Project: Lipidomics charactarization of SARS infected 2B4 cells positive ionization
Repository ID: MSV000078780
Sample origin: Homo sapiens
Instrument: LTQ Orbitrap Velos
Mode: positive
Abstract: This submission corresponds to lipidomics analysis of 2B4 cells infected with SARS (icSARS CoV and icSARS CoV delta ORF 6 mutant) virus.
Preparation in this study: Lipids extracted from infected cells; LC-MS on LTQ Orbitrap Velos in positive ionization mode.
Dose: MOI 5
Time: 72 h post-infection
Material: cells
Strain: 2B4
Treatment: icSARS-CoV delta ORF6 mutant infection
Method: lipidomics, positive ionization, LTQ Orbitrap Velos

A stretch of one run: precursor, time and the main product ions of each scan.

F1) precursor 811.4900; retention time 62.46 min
Main peaks (>10%): 184.0114 / 339.9852 / 341.9723 / 417.4260 / 418.4391 / 419.4241 / 435.4403 / 436.4553 / 437.4574 / 537.5942 / 630.6251 / 631.6309 / 648.6268 / 649.6628 / 751.5597 / 752.5513 / 793.7310 / 794.5063. Other peaks (<10%): 341.0057 / 626.5665 / 627.5721 / 632.6680.

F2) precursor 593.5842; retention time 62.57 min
Main peaks (>10%): 113.0946 / 127.0574 / 141.0540 / 155.0995 / 169.1194 / 183.1127 / 197.2116 / 211.1546 / 225.1591 / 239.2282 / 257.2495 / 281.2352 / 297.2254 / 309.3642 / 319.2873 / 337.2808 / 575.4241 / 584.8508. Other peaks (<10%): 310.3154 / 327.3411 / 576.3967 / 585.5217.

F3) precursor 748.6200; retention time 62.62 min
Main peaks (>10%): 184.0166 / 185.0443 / 364.2544 / 385.2589 / 607.5739 / 730.5309. Other peaks (<10%): 390.2630 / 563.5076.

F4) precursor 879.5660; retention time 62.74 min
Main peaks (>10%): 184.0004 / 819.6300 / 820.6631 / 862.5146. Other peaks (<10%): 577.5017 / 580.5198 / 606.7125 / 748.7714 / 762.6640.

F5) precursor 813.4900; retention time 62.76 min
Main peaks (>10%): 184.0014 / 418.4139 / 419.4283 / 436.4288 / 437.4332 / 438.4291 / 627.5909 / 628.5439 / 753.5516 / 795.6652 / 796.4932. Other peaks (<10%): 207.9774 / 341.9869 / 417.4531 / 435.4373 / 439.3956 / 474.4018 / 605.5689 / 632.6852 / 650.6688 / 725.5495 / 754.5523.

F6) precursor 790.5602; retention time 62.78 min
Main peaks (>10%): 183.9902 / 605.5451 / 649.5402.

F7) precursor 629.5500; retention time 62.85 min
Main peaks (>10%): 271.1920 / 341.2747 / 342.2727 / 343.2539 / 345.2362 / 629.5529. Other peaks (<10%): 267.2981 / 289.1940 / 555.5441 / 611.5278.

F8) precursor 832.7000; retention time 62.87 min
Main peaks (>10%): 184.0273 / 184.9982 / 371.0107 / 691.6793. Other peaks (<10%): 185.9781 / 773.4967.

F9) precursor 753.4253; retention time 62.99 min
Main peaks (>10%): 339.9637 / 361.2885 / 362.2416 / 364.2302 / 365.2454 / 379.3678 / 390.2886 / 392.2836 / 393.2838 / 612.5493 / 735.6525 / 736.4282. Other peaks (<10%): 389.2981 / 694.5267 / 709.6323 / 710.5569 / 734.7017.

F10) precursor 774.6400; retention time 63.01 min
Main peaks (>10%): 184.0259 / 390.2651 / 633.6052. Other peaks (<10%): 184.9060 / 385.2640 / 731.5266.

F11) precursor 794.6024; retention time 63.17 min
Main peaks (>10%): 183.9693 / 523.4437 / 614.5772 / 653.5338 / 735.4863. Other peaks (<10%): 264.2013 / 521.4548 / 549.5865 / 632.7387 / 648.7430 / 670.6315 / 776.4659 / 777.5784.

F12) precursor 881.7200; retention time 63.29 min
Main peaks (>10%): 184.0114 / 185.0251 / 282.9631 / 287.0072 / 580.5703 / 599.6534 / 621.4796 / 622.4500 / 740.6337 / 822.6069 / 838.6660. Other peaks (<10%): 305.9281 / 479.5118 / 579.7193 / 607.6187 / 608.6586 / 639.4835 / 794.5781 / 795.5869 / 796.6373 / 863.7203 / 864.6597.

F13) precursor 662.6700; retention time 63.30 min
Main peaks (>10%): 281.3019 / 292.2988 / 293.3018 / 294.3050 / 310.3091 / 311.3125 / 662.6778. Other peaks (<10%): 266.2832 / 280.2990 / 282.3052 / 312.3156 / 644.6641.

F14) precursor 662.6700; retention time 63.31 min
Main peaks (>10%): 292.2844 / 293.2980 / 294.2956 / 632.7120 / 644.7058. Other peaks (<10%): 607.4420.

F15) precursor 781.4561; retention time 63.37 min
Main peaks (>10%): 184.0051 / 339.9569 / 389.3733 / 392.2643 / 393.2796 / 407.3759 / 509.4672 / 510.4392 / 640.6650 / 656.6889 / 721.4805 / 722.4888 / 763.8317 / 764.5174. Other peaks (<10%): 390.2773 / 420.4023 / 421.3004 / 522.4684 / 524.5430 / 536.4926 / 627.6158 / 657.6432.

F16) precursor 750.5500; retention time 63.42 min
Main peaks (>10%): 184.0161 / 361.2688 / 364.2423 / 387.2723 / 390.2556 / 392.2730 / 609.5219 / 732.5527. Other peaks (<10%): 359.2045 / 365.2468.

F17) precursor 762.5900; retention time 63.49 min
Main peaks (>10%): 184.0206 / 184.9948 / 577.5072. Other peaks (<10%): 185.9879 / 621.5870.

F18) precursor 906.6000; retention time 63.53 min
Main peaks (>10%): 184.0221 / 607.7122 / 646.6554 / 770.8123 / 821.6045 / 847.6289 / 889.8427. Other peaks (<10%): 594.5565 / 605.5751 / 633.6887 / 650.6182 / 888.7585.

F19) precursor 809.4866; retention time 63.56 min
Main peaks (>10%): 184.0002 / 339.9715 / 417.4105 / 435.4349 / 749.5407 / 750.5320 / 792.4659. Other peaks (<10%): 625.5372 / 684.6841 / 791.8027.

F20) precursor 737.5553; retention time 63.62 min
Main peaks (>10%): 155.0096 / 184.0725 / 185.0763 / 186.0769 / 211.0349. Other peaks (<10%): 95.0849 / 146.9801 / 265.2577.

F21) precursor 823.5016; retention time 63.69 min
Main peaks (>10%): 183.9618 / 339.9478 / 431.4518 / 449.4567 / 552.5190 / 763.5367 / 764.6071 / 806.5658. Other peaks (<10%): 523.4938 / 549.5069 / 550.5790 / 551.5043 / 642.6761 / 643.6682 / 682.6066 / 805.6584.

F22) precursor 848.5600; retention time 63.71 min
Main peaks (>10%): 183.9705 / 184.9777 / 321.9287 / 473.5051 / 474.5037 / 491.4755 / 492.4893 / 549.4747 / 575.5892 / 577.5298 / 830.5949 / 831.5506. Other peaks (<10%): 185.9432 / 551.5273 / 663.6298 / 707.7192 / 747.5427 / 829.6863.

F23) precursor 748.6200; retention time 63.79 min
Main peaks (>10%): 184.0098 / 184.9801 / 364.2325 / 385.2516 / 607.5740 / 730.5096. Other peaks (<10%): 390.3128 / 563.5412.

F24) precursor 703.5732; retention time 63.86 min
Main peaks (>10%): 184.0332 / 364.2347 / 365.2448 / 685.5923.

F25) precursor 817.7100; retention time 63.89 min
Main peaks (>10%): 184.0027 / 632.6139 / 676.6744 / 799.6910. Other peaks (<10%): 184.9697 / 758.5164 / 800.6707.

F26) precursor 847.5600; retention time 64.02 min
Main peaks (>10%): 184.0312 / 184.9938 / 473.5377 / 491.5422 / 662.6742 / 828.7574 / 830.5589. Other peaks (<10%): 321.9518 / 575.6284 / 576.6061 / 787.5485 / 829.6432.

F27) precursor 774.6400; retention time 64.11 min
Main peaks (>10%): 183.9978 / 390.2467 / 633.5779 / 731.5177. Other peaks (<10%): 385.2502.

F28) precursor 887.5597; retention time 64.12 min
Main peaks (>10%): 184.0725 / 283.0177 / 605.5460. Other peaks (<10%): 185.0759 / 265.0084.

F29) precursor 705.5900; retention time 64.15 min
Main peaks (>10%): 184.0369 / 579.3803 / 687.6229. Other peaks (<10%): 185.0108.

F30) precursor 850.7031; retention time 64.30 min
Main peaks (>10%): 184.0009 / 549.5380 / 551.5181 / 577.5404 / 579.5844 / 651.5521 / 709.6575 / 791.6885 / 792.6556 / 815.7007 / 832.4743 / 833.6898. Other peaks (<10%): 550.4991 / 563.4857 / 565.4437 / 578.5352 / 605.6387 / 665.6141 / 763.6411 / 768.5812 / 782.6128.

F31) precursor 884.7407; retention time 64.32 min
Main peaks (>10%): 184.0056 / 283.0043 / 625.5123 / 867.5752. Other peaks (<10%): 603.5957 / 624.6229 / 825.6894.

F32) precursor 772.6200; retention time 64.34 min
Main peaks (>10%): 184.0031 / 631.5594 / 729.5956.

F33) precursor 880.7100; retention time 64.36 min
Main peaks (>10%): 184.0050 / 286.9383 / 535.5073 / 579.5303 / 581.4924 / 607.6279 / 621.6237 / 635.5834 / 739.7015 / 793.5029 / 821.7325 / 863.6235. Other peaks (<10%): 283.1072 / 455.2084 / 551.5541 / 561.5515 / 593.6852 / 595.5512 / 637.4949 / 657.4510 / 675.7012 / 769.4396.

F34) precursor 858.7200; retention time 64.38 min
Main peaks (>10%): 184.0014 / 282.9423 / 696.7156 / 717.6821 / 841.6957. Other peaks (<10%): 184.9909 / 474.4496 / 561.5465 / 577.5305 / 599.5028 / 673.5617 / 771.5478 / 799.5745 / 840.8336.

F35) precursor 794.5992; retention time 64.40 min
Main peaks (>10%): 184.0146 / 494.4388 / 495.4397 / 521.4415 / 522.4639 / 523.4778 / 535.4923 / 537.4891 / 548.4893 / 549.5049 / 551.5146 / 577.5425 / 653.5646 / 735.5305 / 777.6995. Other peaks (<10%): 493.4032 / 509.4602 / 550.5158 / 576.5383 / 605.5399 / 614.7373 / 776.6697.

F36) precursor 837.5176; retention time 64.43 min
Main peaks (>10%): 445.4517 / 463.4665 / 820.5107. Other peaks (<10%): 339.9689 / 652.5706 / 778.6171.

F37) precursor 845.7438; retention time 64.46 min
Main peaks (>10%): 184.0137 / 660.6434 / 827.7725. Other peaks (<10%): 185.0045 / 574.5152 / 576.6199 / 828.7654.

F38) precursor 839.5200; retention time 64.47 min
Main peaks (>10%): 146.9808 / 184.0724 / 292.2986 / 655.6161 / 656.6271 / 779.6055 / 780.6181. Other peaks (<10%): 142.0497 / 185.0763 / 236.0303 / 277.2289 / 403.0983 / 440.2919 / 506.9059 / 533.3605 / 590.0665 / 654.6096 / 726.3602 / 793.9353.

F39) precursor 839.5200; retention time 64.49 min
Main peaks (>10%): 339.9550 / 445.4612 / 446.4801 / 447.4791 / 463.4807 / 464.4731 / 465.4756 / 654.5536 / 658.6479 / 659.6586 / 779.6439 / 780.6413 / 821.5760 / 822.5692. Other peaks (<10%): 184.0776 / 340.9816 / 341.9754 / 565.5428 / 653.5506 / 676.7216 / 677.7549 / 820.8997.

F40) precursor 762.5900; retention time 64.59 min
Main peaks (>10%): 184.0022 / 185.0074 / 185.9834 / 577.5329. Other peaks (<10%): 621.5768.

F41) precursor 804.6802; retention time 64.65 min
Main peaks (>10%): 183.9960 / 522.5502 / 605.5811 / 786.7631. Other peaks (<10%): 533.4439 / 540.5293 / 619.5564 / 663.5582 / 745.5370.

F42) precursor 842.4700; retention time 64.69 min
Main peaks (>10%): 184.0162 / 392.3013 / 451.3855 / 523.4884 / 657.5839 / 825.7267 / 842.4628. Other peaks (<10%): 420.3045 / 465.5615 / 476.4468 / 495.5168 / 504.5396 / 521.4579 / 569.4939 / 575.4957 / 577.5397 / 597.5961 / 727.6435 / 782.6699 / 783.7274 / 823.7841 / 824.7064.

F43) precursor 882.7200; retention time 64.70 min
Main peaks (>10%): 184.0081 / 282.9919 / 305.9138 / 536.4753 / 537.5056 / 622.5343 / 623.5412 / 795.5496 / 823.7035 / 847.8344 / 865.0391 / 865.8143. Other peaks (<10%): 286.9445 / 600.4750 / 601.5438 / 609.6061 / 611.6742 / 621.5458 / 741.6548 / 797.6870 / 822.6382 / 864.2347.

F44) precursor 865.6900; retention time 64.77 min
Main peaks (>10%): 197.0800 / 198.0833 / 865.6934. Other peaks (<10%): 109.1006 / 199.0856 / 682.6436.

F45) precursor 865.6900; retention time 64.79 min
Main peaks (>10%): 197.0201 / 198.0211 / 199.0280 / 491.4736 / 655.7091 / 667.5895 / 669.7236 / 681.6600 / 755.5826 / 783.6201 / 806.6746 / 809.7355 / 833.7653 / 834.7670 / 847.6403 / 865.6962. Other peaks (<10%): 509.3820 / 613.6304 / 668.6146 / 734.6618 / 741.6049 / 769.5916.

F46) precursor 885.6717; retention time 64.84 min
Main peaks (>10%): 184.0725 / 283.0177 / 885.6685. Other peaks (<10%): 185.0761 / 284.0168.

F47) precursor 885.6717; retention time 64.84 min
Main peaks (>10%): 183.9940 / 282.9507 / 626.5222 / 855.6789 / 868.7487.

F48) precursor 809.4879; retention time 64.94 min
Main peaks (>10%): 183.9969 / 339.9497 / 417.3972 / 435.3910 / 509.5511 / 510.5120 / 524.4614 / 535.4600 / 536.4786 / 537.4716 / 538.4944 / 549.5847 / 550.4641 / 564.5013 / 625.5399 / 626.5107 / 628.6080 / 684.6671 / 749.4805 / 750.5170 / 791.8022 / 792.6010.

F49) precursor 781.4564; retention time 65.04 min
Main peaks (>10%): 183.9686 / 340.0235 / 389.3578 / 392.2620 / 393.2470 / 407.3691 / 421.3477 / 481.3944 / 482.3428 / 508.4346 / 509.4338 / 510.4360 / 522.4531 / 535.4558 / 536.4658 / 549.5891 / 550.4714 / 640.5552 / 721.4529 / 722.4999 / 763.6719 / 764.5931.

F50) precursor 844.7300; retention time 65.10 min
Main peaks (>10%): 184.0000 / 521.4847 / 545.4596 / 547.4719 / 549.4806 / 573.4868 / 575.5043 / 599.5057 / 601.5325 / 603.5823 / 659.6010 / 809.6961 / 827.7375. Other peaks (<10%): 571.4521 / 627.5370 / 703.7034 / 826.7717.

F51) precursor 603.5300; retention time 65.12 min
Main peaks (>10%): 247.2137 / 265.2220 / 319.2744 / 321.2577 / 341.2610 / 529.4947 / 603.5369. Other peaks (<10%): 135.1052 / 149.0855 / 163.0811 / 165.1202 / 197.0383 / 245.1978 / 263.1856 / 266.2248 / 267.2542 / 313.2680 / 339.3065 / 347.4015 / 547.4991 / 585.5179 / 586.5056.

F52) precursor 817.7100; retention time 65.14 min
Main peaks (>10%): 184.0110 / 632.6100 / 799.6987. Other peaks (<10%): 185.0064 / 676.7493 / 758.5741 / 759.5944 / 800.7145.

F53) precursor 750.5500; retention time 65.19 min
Main peaks (>10%): 361.2348 / 364.2401 / 387.2590 / 390.2315 / 392.2618 / 609.5128 / 732.5595. Other peaks (<10%): 183.9826 / 359.2866 / 365.2457 / 626.5845 / 707.6003.

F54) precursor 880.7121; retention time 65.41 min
Main peaks (>10%): 184.0006 / 621.4586 / 821.6556 / 880.7151. Other peaks (<10%): 579.6302 / 607.5366 / 822.6790 / 862.7767.

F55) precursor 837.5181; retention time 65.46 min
Main peaks (>10%): 445.4872 / 463.4528 / 652.5859 / 777.6144 / 778.6442 / 820.3135. Other peaks (<10%): 184.1077 / 340.0672 / 563.5616 / 565.5067 / 651.5823.

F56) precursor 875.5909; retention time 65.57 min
Main peaks (>10%): 322.0399 / 501.5303 / 519.5344 / 690.7659 / 858.6509. Other peaks (<10%): 575.5447 / 576.5770 / 618.4327 / 647.5367 / 744.7325 / 857.9160.

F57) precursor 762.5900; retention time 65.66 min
Main peaks (>10%): 184.0097 / 184.9996 / 577.5403. Other peaks (<10%): 185.9843 / 621.5859.

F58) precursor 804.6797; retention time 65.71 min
Main peaks (>10%): 184.0088 / 605.5522 / 745.5037. Other peaks (<10%): 420.4037 / 533.4601 / 619.5894 / 663.6195 / 746.4630 / 786.6412.

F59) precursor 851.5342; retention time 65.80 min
Main peaks (>10%): 184.0802 / 459.5038 / 477.5034 / 549.5016 / 550.5165 / 551.5317 / 552.5393 / 576.6003 / 577.5601 / 578.5593 / 579.5553 / 594.5756 / 597.4825 / 652.6295 / 710.6158 / 791.6052 / 792.6710 / 793.6353 / 816.7061 / 833.2089 / 833.8238 / 834.6884.

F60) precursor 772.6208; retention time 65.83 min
Main peaks (>10%): 183.9864 / 631.5588 / 729.4935. Other peaks (<10%): 754.7338.

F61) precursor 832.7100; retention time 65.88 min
Main peaks (>10%): 184.0330 / 523.5245 / 533.4731 / 535.5147 / 547.4918 / 549.5078 / 559.4876 / 561.5319 / 563.5014 / 573.4931 / 575.5278 / 577.5383 / 587.5429 / 691.6766 / 815.7664. Other peaks (<10%): 185.0005 / 589.5493 / 603.5416 / 706.5444 / 773.5332 / 797.8100.

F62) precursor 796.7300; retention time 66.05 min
Main peaks (>10%): 184.0206 / 459.2439 / 495.4797 / 496.4784 / 497.4655 / 522.4871 / 523.4893 / 524.4923 / 525.5054 / 549.5167 / 550.5253 / 551.5269 / 578.5541 / 579.5477 / 779.7228. Other peaks (<10%): 521.4857 / 655.5739 / 737.5939.

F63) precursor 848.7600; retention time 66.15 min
Main peaks (>10%): 547.5089 / 548.5109 / 549.5003 / 551.5236 / 575.5325 / 576.5392 / 577.5400 / 603.5477 / 831.7756. Other peaks (<10%): 550.4853 / 578.5267 / 602.5357 / 604.5662 / 605.5770 / 830.7578.
